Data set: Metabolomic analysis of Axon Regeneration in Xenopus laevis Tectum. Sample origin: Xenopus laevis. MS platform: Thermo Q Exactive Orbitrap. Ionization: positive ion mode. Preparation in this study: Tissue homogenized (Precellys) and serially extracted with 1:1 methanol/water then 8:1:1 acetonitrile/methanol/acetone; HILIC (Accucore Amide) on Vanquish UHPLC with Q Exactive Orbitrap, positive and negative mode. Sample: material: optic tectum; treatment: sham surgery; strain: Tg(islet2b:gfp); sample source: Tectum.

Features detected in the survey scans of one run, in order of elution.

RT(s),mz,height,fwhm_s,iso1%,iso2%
146,478.2913,5.3e5,17,25,29
146,314.3041,5.3e5,17,-,-
146,576.4085,5.2e5,16,33,-
146,328.2317,5.0e5,13,16,78
146,369.3502,5.0e5,13,23,-
146,346.3091,4.9e5,16,-,-
146,258.2782,4.8e5,18,14,-
146,432.2365,4.5e5,7,34,-
146,416.2262,4.5e5,7,-,-
146,325.1533,4.4e5,24,-,-
146,285.2890,4.4e5,18,18,-
146,468.4395,4.4e5,6,39,-
146,610.3695,4.2e5,18,-,-
146,620.4347,4.0e5,18,-,-
146,774.6065,3.5e5,8,48,-
146,654.3955,3.5e5,18,38,30
146,400.3043,3.4e5,18,29,-
146,462.2404,3.4e5,13,28,-
146,393.2845,3.3e5,7,21,-
146,434.2652,3.2e5,19,-,-
146,348.3248,2.9e5,12,-,-
146,318.2780,2.9e5,17,-,-
146,210.1693,2.9e5,32,-,-
146,277.0766,2.7e5,14,-,-
146,283.1740,2.7e5,6,-,-
146,698.4217,2.6e5,17,45,-
146,366.2908,2.6e5,13,-,-
146,368.4237,2.5e5,18,-,-
146,168.1225,2.5e5,44,-,-
146,430.2420,2.5e5,6,-,-
146,180.0584,2.4e5,5,-,-
146,312.2885,2.3e5,16,-,-
146,798.6424,2.3e5,9,-,-
146,429.3711,2.2e5,6,-,-
146,210.1329,2.2e5,25,-,-
146,285.3269,2.2e5,18,-,-
146,353.1440,2.2e5,9,-,-
146,350.3252,2.1e5,18,-,-
146,159.1123,2.0e5,20,-,-
146,680.4777,2.0e5,8,-,-
146,230.2471,2.0e5,18,-,-
146,399.2491,1.9e5,13,-,-
146,270.2782,1.8e5,12,-,-
146,810.6789,1.8e5,10,-,-
146,523.3209,1.8e5,18,-,-
146,336.3095,1.8e5,19,-,-
146,524.3145,1.8e5,13,-,-
146,337.1451,1.8e5,18,-,-
146,394.3513,1.7e5,10,-,-
146,278.2317,1.7e5,28,-,-
146,193.1428,1.7e5,21,-,-
146,196.0032,1.5e5,6,-,-
146,752.5129,1.5e5,14,-,-
146,322.2940,1.4e5,18,-,-
146,460.2527,1.4e5,8,-,-
146,648.3777,1.4e5,5,-,-
146,166.0857,1.4e5,8,-,-
146,207.1584,1.4e5,8,-,-
146,286.3093,1.3e5,18,-,-
146,295.0872,1.3e5,17,-,-
146,217.0769,1.3e5,6,-,-
146,322.1342,1.3e5,24,-,-
146,356.2781,1.3e5,16,-,-
146,226.1277,1.3e5,26,-,-
146,342.3354,1.2e5,14,-,-
146,374.3402,1.2e5,9,-,-
146,229.2712,1.2e5,9,-,-
146,482.4034,1.2e5,12,-,-
146,410.3461,1.2e5,6,-,-
146,336.2731,1.2e5,19,-,-
146,280.1898,1.2e5,16,-,-
146,604.3517,1.1e5,9,-,-
146,772.5909,1.1e5,17,-,-
146,692.4036,1.1e5,14,-,-
146,272.2937,1.1e5,13,-,-
146,252.2159,1.0e5,13,-,-
146,526.4294,1.0e5,6,-,-
146,474.2678,1.0e5,6,-,-
146,516.2996,1.0e5,8,-,-
146,71.0819,1.0e5,19,-,-
146,291.2153,9.9e4,8,-,-
146,510.3618,9.3e4,10,-,-
146,508.3461,9.1e4,8,-,-
146,157.0967,8.2e4,49,-,-
146,243.1548,7.8e4,9,-,-
146,495.0885,7.4e4,12,-,-
146,244.2263,6.9e4,16,-,-
146,286.2364,6.9e4,47,-,-
147,460.2675,8.0e5,12,29,-
147,250.2004,6.9e5,23,18,-
147,299.3046,6.0e5,19,20,-
147,168.0650,5.2e5,17,-,-
147,148.0963,4.3e5,25,-,-
147,206.1016,3.4e5,28,-,-
147,233.1739,3.1e5,22,-,-
147,179.0632,2.9e5,13,-,-
147,252.1432,2.7e5,19,-,-
147,483.1637,2.6e5,14,-,-
147,826.6738,2.1e5,10,54,-
147,782.6477,2.0e5,13,-,-
